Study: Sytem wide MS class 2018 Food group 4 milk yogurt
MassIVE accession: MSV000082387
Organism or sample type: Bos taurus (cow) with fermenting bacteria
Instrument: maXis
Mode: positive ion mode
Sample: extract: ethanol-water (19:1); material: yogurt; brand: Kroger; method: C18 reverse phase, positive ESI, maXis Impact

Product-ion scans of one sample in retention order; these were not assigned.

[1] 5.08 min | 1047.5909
120.0858;0.380 / 136.0793;1.000 / 183.1557;0.480 / 211.1515;0.422 / 244.1364;0.464
296.2051;0.380 / 339.2115;0.694 / 341.1921;0.452 / 656.3293;0.564 / 1047.5887;0.463

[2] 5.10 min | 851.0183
169.1392;0.667 / 183.1551;0.267 / 211.1508;0.308 / 231.1780;0.500 / 338.1462;0.584
409.2220;0.562 / 437.2178;1.000 / 438.2208;0.255 / 441.3220;0.389 / 550.3051;0.353

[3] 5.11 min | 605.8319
120.0852;0.365 / 136.0804;0.617 / 165.0601;0.492 / 171.0819;0.466 / 182.0874;0.566
183.1558;0.507 / 211.1505;0.362 / 219.0867;0.636 / 339.2141;1.000 / 410.2530;0.595

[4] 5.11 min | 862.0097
169.1387;0.100 / 211.1508;0.076 / 231.1779;0.115 / 338.1462;0.101 / 409.2220;0.088
437.2181;0.191 / 441.3222;0.072 / 550.3037;0.058 / 812.4733;0.049 / 862.0095;1.000

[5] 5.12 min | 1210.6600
244.1372;0.496 / 339.2137;1.000 / 341.1938;0.508 / 410.2523;0.479 / 656.3296;0.756
803.4000;0.716 / 916.4932;0.982 / 1029.5800;0.765 / 1030.5853;0.545 / 1210.6570;0.488

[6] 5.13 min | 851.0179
169.1391;0.806 / 183.1557;0.336 / 211.1515;0.354 / 231.1778;0.504 / 338.1460;0.644
409.2209;0.688 / 437.2170;1.000 / 438.2189;0.279 / 441.3211;0.365 / 550.3031;0.346

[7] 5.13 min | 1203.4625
136.0795;1.000 / 169.1393;0.551 / 211.1513;0.526 / 244.1357;0.534 / 441.3199;0.781
539.3372;0.558 / 730.9750;0.746 / 731.4756;0.770 / 1117.6328;0.683 / 1151.7295;0.788

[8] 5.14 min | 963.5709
86.1000;0.443 / 120.0853;0.607 / 136.0801;1.000 / 169.1390;0.532 / 197.1347;0.445
217.1407;0.411 / 245.1381;0.325 / 326.1841;0.384 / 455.2773;0.331 / 583.3420;0.364

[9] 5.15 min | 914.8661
120.0843;0.535 / 136.0808;0.623 / 227.1100;0.791 / 326.1812;0.556 / 340.1722;0.495
453.2612;0.595 / 475.2382;0.721 / 583.3414;1.000 / 638.3698;0.489 / 653.3824;0.638

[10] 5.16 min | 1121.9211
120.0849;0.703 / 136.0803;1.000 / 169.1391;0.978 / 197.1345;0.808 / 310.2225;0.589
441.3214;0.534 / 475.2379;0.628 / 583.3422;0.700 / 730.9767;0.665 / 731.4788;0.574

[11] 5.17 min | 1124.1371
120.0855;0.852 / 136.0799;0.711 / 169.1395;0.830 / 197.1346;1.000 / 310.2220;0.725
441.3193;0.604 / 475.2363;0.613 / 583.3430;0.818 / 730.9745;0.658 / 731.4788;0.634

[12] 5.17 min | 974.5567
120.0854;1.000 / 136.0803;0.924 / 169.1384;0.558 / 197.1348;0.520 / 217.1410;0.588
226.1270;0.489 / 245.1369;0.471 / 296.1709;0.443 / 365.2061;0.605 / 392.2043;0.552

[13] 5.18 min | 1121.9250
86.1003;0.477 / 120.0857;1.000 / 136.0810;0.877 / 169.1391;0.896 / 183.1546;0.555
197.1345;0.985 / 226.1281;0.523 / 231.1777;0.525 / 583.3428;0.649 / 638.3718;0.476

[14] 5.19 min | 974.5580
86.0999;0.485 / 120.0857;0.979 / 129.1062;0.462 / 136.0803;1.000 / 169.1382;0.482
197.1345;0.467 / 217.1413;0.607 / 226.1277;0.458 / 245.1370;0.471 / 395.2423;0.452

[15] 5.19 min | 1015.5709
86.1004;0.440 / 120.0856;1.000 / 136.0807;0.887 / 169.1389;0.623 / 197.1350;0.664
217.1421;0.557 / 226.1259;0.455 / 231.1772;0.476 / 245.1368;0.500 / 395.2396;0.448

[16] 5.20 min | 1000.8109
86.1007;0.331 / 120.0848;1.000 / 136.0806;0.756 / 169.1393;0.511 / 197.1347;0.524
217.1404;0.416 / 226.1267;0.328 / 231.1788;0.383 / 245.1359;0.341 / 395.2402;0.350

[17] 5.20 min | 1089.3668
120.0860;0.962 / 136.0801;1.000 / 169.1390;0.731 / 197.1359;0.595 / 217.1415;0.449
226.1272;0.403 / 231.1782;0.413 / 340.1743;0.537 / 583.3430;0.422 / 1032.6414;0.506

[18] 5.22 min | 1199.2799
120.0852;0.601 / 136.0804;0.780 / 169.1391;0.763 / 231.1788;0.676 / 395.2424;0.586
441.3232;0.580 / 730.9774;0.613 / 742.3990;0.713 / 1094.7092;0.601 / 1151.7365;1.000

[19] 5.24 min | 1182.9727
110.0752;0.627 / 120.0857;1.000 / 169.1395;0.734 / 197.1354;0.738 / 231.1775;0.615
395.2401;0.634 / 730.9760;0.632 / 742.3980;0.946 / 742.8989;0.839 / 1152.7361;0.613

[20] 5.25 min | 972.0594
86.1004;0.604 / 120.0850;0.958 / 136.0795;1.000 / 169.1384;0.561 / 183.1553;0.415
197.1377;0.444 / 217.1414;0.443 / 226.1263;0.388 / 231.1792;0.374 / 245.1369;0.436

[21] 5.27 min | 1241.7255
441.3225;1.000 / 649.3415;0.723 / 730.9756;0.905 / 731.4769;0.712 / 734.3993;0.777
807.9354;0.791 / 864.4797;0.839 / 864.9804;0.772 / 1131.6119;0.821 / 1151.7316;0.878

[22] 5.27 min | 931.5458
120.0849;0.766 / 136.0805;0.904 / 143.1229;0.876 / 169.1394;0.823 / 197.1344;0.644
231.1771;1.000 / 233.1354;0.684 / 649.3447;0.898 / 649.8435;0.807 / 722.8795;0.569

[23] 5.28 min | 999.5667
86.1006;0.436 / 120.0852;1.000 / 136.0806;0.738 / 169.1382;0.516 / 197.1349;0.564
217.1403;0.403 / 226.1259;0.380 / 231.1773;0.567 / 245.1362;0.353 / 326.1819;0.377

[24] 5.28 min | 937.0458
86.1007;0.355 / 120.0852;1.000 / 136.0800;0.667 / 169.1390;0.436 / 183.1549;0.291
197.1348;0.423 / 217.1407;0.321 / 226.1267;0.311 / 231.1793;0.286 / 245.1359;0.368

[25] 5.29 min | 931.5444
86.0998;0.537 / 120.0848;0.960 / 136.0797;1.000 / 169.1398;0.704 / 183.1546;0.465
197.1352;0.623 / 211.1507;0.428 / 226.1249;0.519 / 231.1778;0.477 / 245.1358;0.420

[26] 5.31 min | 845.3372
70.0687;0.417 / 120.0845;1.000 / 129.1069;0.374 / 136.0806;0.762 / 169.1384;0.518
187.1482;0.409 / 197.1362;0.437 / 217.1404;0.434 / 226.1266;0.548 / 742.3942;0.371

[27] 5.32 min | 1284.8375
217.1402;0.851 / 226.1612;0.610 / 231.1771;0.767 / 233.1020;1.000 / 245.1364;0.742
441.3202;0.728 / 730.9772;0.837 / 731.4778;0.922 / 1151.7271;0.970 / 1152.7322;0.596

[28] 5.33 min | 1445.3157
217.1396;0.442 / 231.1783;0.421 / 441.3210;0.671 / 730.9761;0.896 / 731.4754;0.854
731.9772;0.457 / 1094.7079;0.479 / 1151.7312;1.000 / 1152.7292;0.695 / 1218.6240;0.418

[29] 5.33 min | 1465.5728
217.1403;0.461 / 415.2489;0.478 / 441.3230;0.727 / 730.9734;1.000 / 731.4764;0.813
1094.7087;0.564 / 1151.7301;0.789 / 1152.7321;0.586 / 1460.9392;0.580 / 1461.9456;0.596

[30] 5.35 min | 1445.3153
226.1616;0.545 / 231.1768;0.502 / 233.1021;0.567 / 245.1364;0.505 / 441.3202;0.817
730.9750;0.994 / 731.4749;0.903 / 1094.7046;0.533 / 1151.7280;1.000 / 1152.7312;0.715

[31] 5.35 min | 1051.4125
120.0847;1.000 / 136.0800;0.778 / 169.1388;0.504 / 185.0981;0.576 / 197.1337;0.395
217.1393;0.792 / 231.1771;0.532 / 233.1021;0.830 / 245.1362;0.627 / 395.2392;0.424

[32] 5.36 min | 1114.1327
197.1358;0.387 / 227.1095;0.579 / 245.1362;0.312 / 326.1819;0.417 / 475.2350;0.934
583.3417;1.000 / 638.3702;0.471 / 891.4833;0.326 / 1032.6377;0.385 / 1057.5713;0.432

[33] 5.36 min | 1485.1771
231.1753;0.371 / 441.3196;0.519 / 475.2354;1.000 / 583.3416;0.478 / 730.9740;0.890
731.4769;0.716 / 1057.5696;0.579 / 1151.7261;0.608 / 1460.9351;0.415 / 1461.9441;0.393

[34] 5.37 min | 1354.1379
169.1389;0.475 / 197.1355;0.419 / 326.1823;0.519 / 441.3212;0.589 / 489.2505;1.000
730.9757;0.692 / 731.4771;0.787 / 1094.7032;0.476 / 1151.7288;0.619 / 1152.7284;0.511

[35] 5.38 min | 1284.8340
217.1391;0.972 / 226.1617;0.619 / 233.1014;0.979 / 245.1360;0.775 / 441.3192;0.663
475.2353;0.723 / 730.9722;0.877 / 1151.7273;1.000 / 1152.7303;0.604 / 1218.6185;0.624

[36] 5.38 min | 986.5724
86.1001;0.396 / 120.0851;0.755 / 136.0795;1.000 / 169.1382;0.545 / 197.1354;0.477
211.1503;0.338 / 231.1758;0.517 / 258.1157;0.396 / 292.1369;0.417 / 731.4725;0.344

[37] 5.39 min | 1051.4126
120.0844;1.000 / 136.0796;0.686 / 169.1379;0.577 / 185.0974;0.524 / 197.1348;0.543
217.1402;0.832 / 231.1765;0.430 / 233.1024;0.690 / 245.1344;0.534 / 261.0982;0.447

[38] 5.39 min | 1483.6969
231.1770;0.395 / 441.3214;0.681 / 730.9730;1.000 / 731.4759;0.737 / 731.9828;0.394
1094.7014;0.518 / 1151.7228;0.760 / 1152.7255;0.534 / 1460.9407;0.566 / 1461.9398;0.539

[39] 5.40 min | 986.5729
86.1004;0.492 / 120.0844;0.947 / 136.0797;1.000 / 169.1388;0.651 / 197.1350;0.659
217.1398;0.493 / 226.1249;0.421 / 231.1767;0.542 / 258.1163;0.466 / 292.1355;0.524

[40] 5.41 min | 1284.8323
169.1385;0.477 / 217.1408;0.914 / 231.1777;0.568 / 233.1017;1.000 / 245.1353;0.555
730.9717;0.728 / 731.4785;0.555 / 1094.7101;0.458 / 1151.7252;0.709 / 1152.7249;0.484

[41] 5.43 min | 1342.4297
227.1079;0.258 / 326.1784;0.280 / 475.2345;1.000 / 476.2390;0.230 / 583.3387;0.633
584.3403;0.214 / 638.3674;0.205 / 1032.6324;0.274 / 1057.5656;0.435 / 1058.5686;0.202

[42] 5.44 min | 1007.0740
136.0793;0.351 / 201.1269;0.435 / 227.1084;0.928 / 300.2001;0.652 / 326.1779;0.552
340.1699;0.651 / 475.2338;1.000 / 583.3406;0.990 / 584.3380;0.580 / 638.3652;0.420

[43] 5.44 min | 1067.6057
120.0844;1.000 / 136.0789;0.778 / 197.1345;0.681 / 211.1487;0.428 / 217.1385;0.661
226.1235;0.497 / 226.1604;0.417 / 231.1769;0.401 / 326.1798;0.430 / 395.2372;0.450

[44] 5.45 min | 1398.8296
342.1948;0.264 / 441.3190;0.404 / 470.2570;0.307 / 541.2932;0.303 / 688.3670;0.274
730.9687;0.262 / 801.4524;0.396 / 914.5355;0.279 / 1151.7246;0.320 / 1398.8295;1.000

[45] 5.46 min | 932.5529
86.0998;0.466 / 136.0785;1.000 / 169.1369;0.711 / 197.1337;0.588 / 231.1754;0.567
258.1144;0.483 / 292.1369;0.532 / 441.3159;0.468 / 801.4522;0.497 / 914.5397;0.659

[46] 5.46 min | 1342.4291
227.1070;0.390 / 326.1794;0.320 / 475.2330;1.000 / 476.2365;0.285 / 583.3359;0.728
584.3408;0.208 / 638.3668;0.255 / 1032.6342;0.267 / 1057.5638;0.451 / 1058.5631;0.275

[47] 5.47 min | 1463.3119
231.1763;0.474 / 441.3185;0.739 / 615.8868;0.366 / 730.9711;1.000 / 731.4713;0.941
731.9747;0.416 / 1094.6930;0.532 / 1151.7245;0.775 / 1152.7285;0.690 / 1460.9338;0.546

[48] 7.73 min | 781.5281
781.5287;1.000

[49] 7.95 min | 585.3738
89.0625;0.032 / 133.0862;0.042 / 585.3700;1.000

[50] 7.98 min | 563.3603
144.0752;0.047 / 282.2802;0.117 / 310.3079;0.051 / 563.3619;1.000

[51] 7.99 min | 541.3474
333.1859;0.050 / 365.1043;0.037 / 377.2154;0.043 / 541.3465;1.000

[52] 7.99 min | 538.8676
133.0854;1.000 / 365.1119;0.850

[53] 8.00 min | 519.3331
133.0889;0.044 / 333.1852;0.052 / 519.3328;1.000

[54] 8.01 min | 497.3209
133.0849;0.065 / 144.0748;0.066 / 497.3183;1.000

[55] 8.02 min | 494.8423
89.0622;0.687 / 133.0872;1.000

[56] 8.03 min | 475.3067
89.0626;0.062 / 133.0831;0.082 / 177.1161;0.066 / 472.3034;0.059 / 475.3091;1.000

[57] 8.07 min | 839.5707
836.6304;0.027 / 839.5715;1.000

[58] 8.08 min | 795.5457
795.5452;1.000

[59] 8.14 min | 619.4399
393.9686;0.103 / 413.9781;0.041 / 415.9741;0.057 / 455.9866;0.081 / 476.0006;0.034
477.9907;0.151 / 540.0084;0.365 / 541.0097;0.038 / 558.0186;0.108 / 619.4393;1.000

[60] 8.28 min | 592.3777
124.9989;0.061 / 133.0879;0.048 / 184.0727;0.648 / 589.3681;0.042 / 592.3807;1.000
